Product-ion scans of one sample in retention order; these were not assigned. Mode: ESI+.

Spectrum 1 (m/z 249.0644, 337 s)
226.0470:999 239.0512:918 197.0235:770 188.0227:688 219.0369:688 246.0549:675 226.2583:567 235.0507:540 120.0581:486 223.9478:486 230.0425:472 217.0330:446 227.0241:446 150.0225:432 166.1939:432 206.0320:432 118.0399:419 129.0015:419

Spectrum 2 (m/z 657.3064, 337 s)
657.3083:999 413.1772:169 453.2083:83 227.0880:57 245.1369:24 187.0973:21 359.1069:19 414.1823:18 415.1824:18 397.0916:18 455.2189:18 169.0476:13 454.2071:12 654.7960:12 267.1155:12 343.0360:12 110.9008:11 599.2483:11

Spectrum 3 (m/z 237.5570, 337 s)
219.0402:999 226.0460:888 235.0560:562 228.0432:281 230.0413:281 158.0083:274 165.9037:259 210.0381:252 218.7499:252 178.0937:237 203.0397:237 196.9176:229 190.0203:222 197.0266:222 233.9779:222 174.9776:215 183.9438:215 203.9274:215

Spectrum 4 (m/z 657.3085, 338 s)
657.3068:999 413.1794:186 227.0839:96 453.2000:84 169.0835:37 187.0964:34 414.1830:30 170.8091:30 373.1255:29 636.1077:28 489.7275:27 367.1569:26 229.0828:26 238.1282:26 327.1623:26 484.7822:25 655.0451:24 97.0646:23

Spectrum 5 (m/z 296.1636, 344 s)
131.0504:999 296.1667:839 135.0772:397 158.9251:112 249.9473:99 166.1214:96 273.0796:96 81.0700:88 196.0700:88 129.0596:85 251.9201:83 261.9085:83 250.9429:80 278.2506:77 277.2102:72 285.0296:72 107.0487:69 167.1273:67

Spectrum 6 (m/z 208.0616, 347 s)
185.0474:999 208.0606:502 194.0535:492 184.9685:284 84.9575:237 125.9866:232 152.0181:218 197.0546:218 200.0449:204 206.0869:180 161.0180:170 203.8233:170 145.1012:166 147.0166:151 171.0774:142 206.0234:142 128.0621:137 162.0048:137

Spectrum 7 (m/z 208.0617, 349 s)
185.0453:999 194.0510:808 208.0613:638 184.9660:351 199.0583:305 176.0448:283 205.0463:181 170.0259:177 197.0627:163 185.2305:138 84.9608:124 122.9535:124 149.0671:117 139.1737:113 156.0337:113 195.0540:110 130.0194:106 200.0470:106

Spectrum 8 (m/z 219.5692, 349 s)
207.0403:999 208.0616:573 185.0417:350 105.0325:299 128.9500:223 178.0018:223 200.0461:223 109.0971:210 148.9902:210 197.0500:210 218.0634:210 114.9693:204 206.0552:185 184.0397:172 207.1274:172 197.9524:165 119.0748:159 158.9144:159

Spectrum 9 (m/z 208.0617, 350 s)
185.0450:999 194.0497:976 143.9973:461 176.0417:410 208.0593:360 206.0589:319 197.0381:141 199.0595:132 116.9824:128 159.0124:123 184.9692:123 196.0379:123 176.0798:119 155.0856:114 161.0125:114 171.0191:114 172.0556:114 125.9868:110

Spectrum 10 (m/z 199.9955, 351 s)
199.9965:999 176.0145:460 194.9877:453 174.9711:395 157.9999:352 194.0509:352 197.0590:352 176.0450:338 84.9610:280 185.0287:280 161.8801:266 167.0357:266 141.9857:237 168.0807:216 185.0459:216 172.9503:208 175.9843:201 140.9473:194

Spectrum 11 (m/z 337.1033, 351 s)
337.1033:999 271.0639:148 295.1299:93 312.9258:90 313.0784:82 228.1102:77 302.9264:77 321.0620:77 324.1104:74 329.3835:72 230.9231:69 277.0846:69 330.9181:69 153.0428:66 283.0858:66 309.9044:66 178.9261:64 178.9974:61

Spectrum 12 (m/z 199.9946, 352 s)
199.9961:999 176.9834:541 176.0139:259 175.9780:255 157.9591:248 194.9910:229 185.0522:217 158.0030:175 197.0207:175 158.9666:156 186.9421:133 145.0944:122 174.9688:122 167.0967:118 84.9606:114 197.0550:111 140.9599:107 97.0611:103

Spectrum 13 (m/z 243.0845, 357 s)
227.0742:999 175.0357:856 189.0565:805 231.7477:584 173.0589:532 220.0804:519 213.0652:441 194.9094:389 156.9654:376 230.9298:376 129.0677:363 131.0420:350 115.9548:337 159.0466:324 197.0632:311 239.9345:311 159.0795:298 219.0706:298

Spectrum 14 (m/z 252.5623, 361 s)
226.0305:999 234.0382:678 251.0611:664 245.0502:447 244.0299:440 162.0666:398 232.9288:391 235.0347:356 219.9405:272 250.0595:265 154.0305:259 234.9442:245 221.9811:238 177.9927:230 238.0436:224 239.0280:224 208.0170:210 212.0344:210

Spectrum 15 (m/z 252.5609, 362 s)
235.0367:999 241.0555:883 245.0501:549 226.0367:519 250.1110:237 225.9544:231 197.0106:225 217.0278:196 228.8625:196 223.2102:173 200.9968:167 233.0345:167 221.9066:162 186.0708:156 229.9975:150 195.1350:139 221.0067:139 239.9664:139

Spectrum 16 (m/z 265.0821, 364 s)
265.0851:999 254.0990:166 245.0919:164 173.0193:103 178.0556:103 204.9119:89 173.1647:86 263.0638:80 230.9343:66 252.9048:66 135.0779:63 145.0349:63 226.0310:55 152.9880:52 169.0536:49

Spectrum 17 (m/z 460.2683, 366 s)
415.2133:999 119.0844:870 460.2684:667 135.0794:376 281.1380:301 416.2156:166 120.0863:106 147.0636:82 335.2470:52 281.1032:50 91.0506:48 394.0583:43 417.3128:43 403.9510:38 329.8877:37 417.1928:37 263.1306:36 399.1893:36

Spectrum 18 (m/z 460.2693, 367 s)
119.0840:999 460.2714:619 415.2149:528 135.0784:238 399.9798:212 259.0977:173 133.0992:164 411.4324:156 281.1431:151 411.8773:151 264.1880:143 417.0507:143 203.9545:138 319.3721:138 332.1181:138 436.3154:138 107.0816:130 135.0011:125

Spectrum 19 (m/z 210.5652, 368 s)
176.0407:999 185.0467:779 194.0520:427 208.0625:377 197.0570:203 199.0555:152 167.0331:109 188.0530:97 190.0460:92 177.0427:50 176.1945:47 194.0208:41 200.0667:37 170.9633:34 197.1674:34 158.0296:31 186.0496:31 198.0632:31

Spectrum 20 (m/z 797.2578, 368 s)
281.0775:999 539.1675:447 299.0879:243 540.1717:168 282.0810:123 300.0941:46 541.1802:31 536.1647:26

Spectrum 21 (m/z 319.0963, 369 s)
305.0841:999 296.0816:935 259.0972:598 281.0764:326 287.0742:238 190.0587:211 278.0693:171 299.0872:171 315.0528:147 299.0404:127 243.0614:113 165.0653:105 210.0686:105 241.0830:100 205.0455:95 289.2416:93 304.9951:88 244.0699:81

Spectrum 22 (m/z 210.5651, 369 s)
176.0400:999 208.0639:903 185.0451:698 194.0515:328 197.0567:271 167.0328:234 199.0568:230 206.0596:92 170.1283:87 128.0619:85 190.0542:83 170.8209:79 197.9083:77 185.2188:72 186.9723:72 209.0603:72 171.0491:70 178.0382:70

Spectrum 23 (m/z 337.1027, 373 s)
337.1059:999 335.2148:586 105.0717:171 276.9034:137 283.0198:113 269.9029:110 287.8939:98 317.0040:98 133.0337:95 305.1305:95 268.9078:79 285.8863:76 300.8896:76 294.8978:70 171.1345:67 235.1318:67 235.1617:67 277.9076:67

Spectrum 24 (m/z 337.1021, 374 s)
337.1047:999 133.0992:140 217.1550:127 128.0563:94 279.8895:83 215.1268:72 317.0945:69 144.0772:66 315.9114:66 203.0512:63 243.1044:63 293.2113:63 294.9070:63 125.0133:61 273.1298:58 279.1199:58 324.8437:58 315.0664:55

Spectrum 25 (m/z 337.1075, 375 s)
125.0138:999 127.0138:439 126.0179:378 129.0676:353 296.0728:329 294.9120:311 326.9097:262 308.9008:232 276.2214:207 126.0388:201 232.9914:195 318.8969:189 156.0759:183 181.0440:177 192.0448:177 179.0121:165 299.0486:165 322.8940:165

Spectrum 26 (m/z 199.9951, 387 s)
199.9951:999 158.9618:360 194.0551:306 158.0002:233 194.9951:214 176.9781:196 189.1014:164 176.0113:160 188.0505:155 197.0619:146 83.0837:137 182.9842:137 114.9495:132 125.0085:123 173.0581:114 177.0502:114 106.9909:105 124.9879:105

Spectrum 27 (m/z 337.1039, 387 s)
337.1060:999 335.2048:160 295.9132:102 243.1070:94 263.1478:94 299.9087:89 174.9989:87 314.3837:87 320.3838:87 310.9030:84 222.9702:76 278.8984:76 248.8778:73 292.9176:73 177.0412:71 280.8214:71 322.9010:68 335.0387:66

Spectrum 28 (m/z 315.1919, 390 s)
149.0585:999 315.1943:679 294.1006:175 269.9214:170 149.0361:155 84.9626:145 171.0007:136 229.9975:131 280.9778:126 158.9277:121 286.8836:121 281.0289:116 217.9883:112 224.9770:112 255.1311:107 239.9759:102 213.0798:97 233.0690:97

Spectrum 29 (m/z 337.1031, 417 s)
337.1027:999 244.0945:138 286.1609:122 312.9619:111 335.1465:100 85.1002:97 294.9097:94 312.9007:91 292.9055:89 221.0078:80 230.1886:80 267.0307:77 241.0425:75 263.9128:75 271.0807:75 299.9210:75 121.0928:72 302.9218:72

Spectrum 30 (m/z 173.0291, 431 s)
150.0125:999 132.0009:204 151.0179:189 171.0401:158 143.0294:128 163.9622:121 131.9854:117 149.9376:117 88.0151:113 170.0377:113 169.9494:106 131.9319:98 155.1053:94 126.9666:90 84.9577:87 168.0238:87 99.0007:60 133.9283:60

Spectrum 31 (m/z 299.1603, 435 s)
299.1622:999 187.0379:398 243.0797:216 274.9416:133 95.0865:129 233.9227:124 285.1158:124 282.2497:116 131.0490:112 297.2812:112 89.0583:108 287.0779:104 222.8910:100 248.9103:100 267.8951:95 165.0159:87 175.0397:87 268.8762:87

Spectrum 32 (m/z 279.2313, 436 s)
279.2330:999 95.0838:371 209.1557:179 259.9286:154 81.0686:149 213.9203:149 171.0362:132 93.0667:120 85.0263:115 137.1282:115 149.0236:111 187.0454:111 85.0626:107 221.1558:102 135.1169:98 191.1359:98 262.2248:98 165.0487:94

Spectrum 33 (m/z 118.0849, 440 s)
118.0838:999 76.9262:77 96.9946:77

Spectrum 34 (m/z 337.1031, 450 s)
337.1065:999 299.9156:240 111.0876:166 287.0680:157 179.9592:148 291.8867:148 290.8941:139 314.9195:134 330.9182:134 299.8745:130 177.0454:125 277.9145:116 288.8956:116 298.8932:111 312.9360:106 230.9314:97 201.0697:88 272.8837:83

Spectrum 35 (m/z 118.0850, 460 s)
118.0848:999 118.1189:151 118.0010:89 116.9804:76

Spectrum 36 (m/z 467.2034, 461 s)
467.2056:999 198.9679:184 355.0784:133 404.2218:71 444.9027:66 328.1617:64 344.0901:64 351.8323:64 393.8230:62 214.0630:60 434.8582:58 315.1040:56 344.8523:56 441.1292:56 460.2057:56 332.4141:54 163.0165:53 428.8181:53

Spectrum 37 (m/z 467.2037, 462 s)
467.2028:999 355.0820:172 311.0876:161 198.9651:140 212.8997:81 408.3716:81 446.8664:78 154.9479:74 242.9592:72 356.0885:66 381.2258:66 311.0598:65 239.9390:59 387.8417:59 415.2191:57 198.9437:55 455.6562:55 331.8725:54

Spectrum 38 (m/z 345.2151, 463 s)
345.2181:999 233.0917:285 120.9649:151 323.0829:53 320.0302:48 299.1313:47 209.9259:44 285.0794:42 185.1935:38 310.9076:38 342.0737:38 170.9324:37 284.0659:32 342.9477:32 240.8963:30 343.2666:27 147.9057:26 227.0952:25

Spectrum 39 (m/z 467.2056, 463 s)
467.2077:999 443.2072:422 218.9615:257 355.0794:252 423.8327:234 311.0879:215 291.8970:211 458.2327:211 425.2087:188 234.9343:179 447.1804:174 377.4196:170 310.9217:165 400.8459:160 136.9294:151 341.3936:147 139.0547:142 188.9251:137

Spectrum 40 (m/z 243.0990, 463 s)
136.9297:999 172.9524:862 190.9630:719 154.9411:643 195.9653:489 213.9750:385 118.9190:356 237.0070:190 187.0356:147 197.0608:133 208.9696:108 228.0443:108 155.0505:101 202.0606:97 175.0418:93 187.0701:93 201.0774:93 181.0699:90

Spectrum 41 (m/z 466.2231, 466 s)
443.2124:999 172.9527:365 218.9578:317 190.9612:307 136.9321:264 402.0363:202 170.9122:192 330.0501:192 304.0952:187 434.3020:178 441.1798:163 218.9308:159 397.3664:159 216.9240:154 158.9379:149 383.7129:149 367.2063:139 399.1163:139

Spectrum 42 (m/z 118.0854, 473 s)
118.0852:999 98.9804:26

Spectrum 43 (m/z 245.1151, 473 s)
245.1184:999 189.0552:345 190.0598:229 177.0547:224 212.9575:175 188.0642:170 99.9866:157 173.0940:148 230.9267:143 100.9889:134 191.9475:125 201.1171:125 187.0218:116 243.2809:116 161.0591:112 176.9849:112 187.0403:112 215.9741:112

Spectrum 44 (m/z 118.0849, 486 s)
118.0848:999 113.0420:57 84.9613:48

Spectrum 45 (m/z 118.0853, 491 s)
118.0841:999 76.9316:90

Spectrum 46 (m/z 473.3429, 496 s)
473.3434:999 363.8706:125 411.7891:113 385.8297:99 402.9904:99 347.8946:93 251.0022:90 133.9718:87 422.2904:81 415.9725:78 429.8179:78 368.8622:75 396.8512:75 416.3727:75 424.8288:75 471.3570:75 332.7844:73 291.8726:70

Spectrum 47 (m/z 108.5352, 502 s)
98.0131:999 96.0086:923 97.9909:391 96.9268:369 105.0141:337 86.9781:315

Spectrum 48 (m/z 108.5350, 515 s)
96.0075:999 86.0053:788 99.0116:653 98.0132:538

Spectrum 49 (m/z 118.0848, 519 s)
118.0852:999 100.1122:54

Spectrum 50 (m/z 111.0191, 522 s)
87.0051:999 97.0067:972 107.0149:594 88.0050:468 96.0104:333 111.0181:324 78.9998:306 89.0007:306 98.0059:288 93.0020:279 79.0164:252 102.1031:252 106.0101:252 109.0143:207 99.9461:108 100.9437:99

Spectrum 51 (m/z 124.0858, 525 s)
124.0834:999 102.9688:86 84.9599:83

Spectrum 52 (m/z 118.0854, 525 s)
118.0829:999 76.9329:67

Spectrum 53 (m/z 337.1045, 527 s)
337.1041:999 335.1330:101 290.8938:98 207.0231:93 85.0693:91 304.8911:91 258.9291:88 140.9619:83 306.0879:73 308.8593:70 329.0689:70 91.0347:68 310.9054:60 100.9927:55 199.0997:53 93.0686:50 296.9265:48 332.8836:45

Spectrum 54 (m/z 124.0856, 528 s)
124.0868:999 84.9549:72

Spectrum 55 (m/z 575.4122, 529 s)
575.4091:999 535.2617:114 510.2929:72 487.4179:49 399.3832:44 459.3344:43 262.1396:42 375.8082:39 132.9855:38 508.8102:38 398.8589:35 467.8335:35 456.2961:34 290.8894:33 345.0888:33 470.3449:33 502.7925:33 533.5095:33

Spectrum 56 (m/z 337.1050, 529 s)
305.1301:999 211.2246:808 317.1836:786 280.2367:701 335.1344:616 194.0053:553 187.0241:532 262.8322:532 171.9462:510 332.9150:510 117.9688:489 273.0081:468 282.0952:468 164.0023:425 326.9135:425 287.8745:404 259.0827:383 256.9246:298

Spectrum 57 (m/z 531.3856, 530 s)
531.3856:999 262.9128:63 391.8425:47 484.8434:43 152.1158:42 367.7794:42 410.7653:42 510.4912:42 383.8747:40 433.5289:39 333.8725:35 437.9562:35 495.3754:35 510.0064:35 321.9288:34 481.8358:34 487.1360:34 298.9733:33

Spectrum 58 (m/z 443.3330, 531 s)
443.3324:999 403.1895:167 420.0817:56 335.8846:51 179.1051:50 363.1848:48 423.9230:46 404.1935:43 416.4840:43 80.9457:40 181.1581:40 311.9724:40 342.9148:40 426.8152:40 373.0109:38 377.8279:38 359.8380:37 396.0546:37

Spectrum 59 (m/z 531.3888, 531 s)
531.3831:999 366.8658:155 464.8737:140 431.4846:136 415.8132:114 485.0734:114 518.4974:114 264.8806:111 454.9381:111 435.8385:108 187.0171:105 330.3878:105 460.7772:101 495.1222:98 405.8965:95 396.8568:92 404.8138:89 376.9637:86

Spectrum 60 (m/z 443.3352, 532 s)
443.3316:999 403.1929:175 405.1114:92 414.8511:69 425.8268:69 150.1551:64 401.8499:58 310.9109:56 155.0775:53 171.9619:53 403.1504:53 262.1318:51 282.0578:51 376.6723:51 441.1302:51 134.9993:49 238.9220:49 416.8380:49

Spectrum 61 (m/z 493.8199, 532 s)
493.8173:999 317.2032:59 250.1618:53 322.1985:46 380.2452:43 479.8247:43 485.8235:42 378.8499:31 368.3685:30 330.7138:29 309.1909:28 370.7117:27 308.9060:26 358.3565:26 374.7417:26 207.0607:25 254.1504:25 282.8815:25

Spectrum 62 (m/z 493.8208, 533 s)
493.8173:999 479.8150:40 456.3593:34 250.1553:33 366.7330:28 423.2896:28 367.2451:27 315.1832:25 244.9126:25 272.1459:25 426.7978:24 227.1220:23 310.1930:23 336.8328:23 443.3580:23 283.9546:23 390.2908:23 448.9912:22

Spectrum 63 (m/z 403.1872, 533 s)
403.1916:999 233.8940:102 332.9125:92 300.9781:89 321.8387:87 313.1487:85 371.1008:82 335.8634:80 355.2177:77 355.9171:72 84.0864:70 351.9394:70 381.2869:70 280.8308:65 128.0698:62 312.9452:60 336.8842:60 371.0198:60

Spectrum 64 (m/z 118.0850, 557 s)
118.0864:999 117.9754:156 117.9573:147 117.0686:87 116.9682:48

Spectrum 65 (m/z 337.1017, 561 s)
337.1057:999 291.8907:135 217.8965:96 308.9213:96 329.8822:96 302.8695:86 314.1983:83 291.1421:77 247.1567:74 211.1036:70 315.9017:70 218.9889:61 270.9791:61 272.8732:51 234.9210:48 333.8808:45

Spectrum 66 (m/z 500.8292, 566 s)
500.8294:999 486.8290:37 373.7458:33 430.2902:24 317.2001:22 465.7853:16 403.8007:15 297.6918:15 350.8234:14 359.7278:14 204.1297:14 357.1778:14 293.2197:13 332.1957:12 434.8097:12 308.1577:12 124.0818:12 330.7092:12

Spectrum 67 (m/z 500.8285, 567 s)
500.8275:999 350.2171:87 457.8164:87 382.3573:80 336.3702:74 175.0590:72 373.7390:72 398.8503:72 460.8955:67 317.1969:65 331.1808:65 345.2453:65 142.0752:63 154.0846:63 343.7881:63 90.9766:61 163.1457:61 166.1443:61

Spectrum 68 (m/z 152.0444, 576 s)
152.0478:999 146.0291:175 128.0156:142 145.0765:110 136.9886:106 135.1025:93 111.0904:77 129.0196:77

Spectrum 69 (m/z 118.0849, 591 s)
118.0849:999 87.0429:42 98.9748:36

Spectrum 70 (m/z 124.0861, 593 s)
124.0844:999 84.9603:83 95.9163:56 84.9368:44

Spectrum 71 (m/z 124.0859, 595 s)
124.0866:999 90.9442:30

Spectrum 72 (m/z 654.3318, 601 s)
637.3021:999 638.3081:376 581.2495:292 582.2454:212 573.2522:211 393.0833:165 337.0178:137 654.3353:86 633.2652:75 651.3051:75 574.2565:74 639.2913:74 601.2578:68 475.0103:63 651.2675:63 610.1503:58 243.0711:57 395.1945:55

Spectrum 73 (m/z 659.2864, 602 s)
659.2850:999 353.8392:108 544.8029:95 538.0148:90 428.9866:85 568.3260:83 550.2800:78 174.9622:73 435.6881:70 545.2773:65 542.2072:63 229.0703:58 394.7999:58 483.7700:58 145.0023:55 362.8392:55 610.9752:55 654.0229:55

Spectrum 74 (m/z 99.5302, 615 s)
88.0037:999 97.0092:981 98.0075:557

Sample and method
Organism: Citrus sinensis
MS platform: maXis 4G
Preparation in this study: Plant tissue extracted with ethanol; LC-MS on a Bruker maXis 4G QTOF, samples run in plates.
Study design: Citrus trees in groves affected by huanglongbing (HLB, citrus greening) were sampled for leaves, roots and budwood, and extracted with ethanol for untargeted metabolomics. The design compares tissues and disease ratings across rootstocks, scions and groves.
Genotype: rootstock: Swingle
Strain: Valencia
Hlb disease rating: 3
Material: Roots
Dataset: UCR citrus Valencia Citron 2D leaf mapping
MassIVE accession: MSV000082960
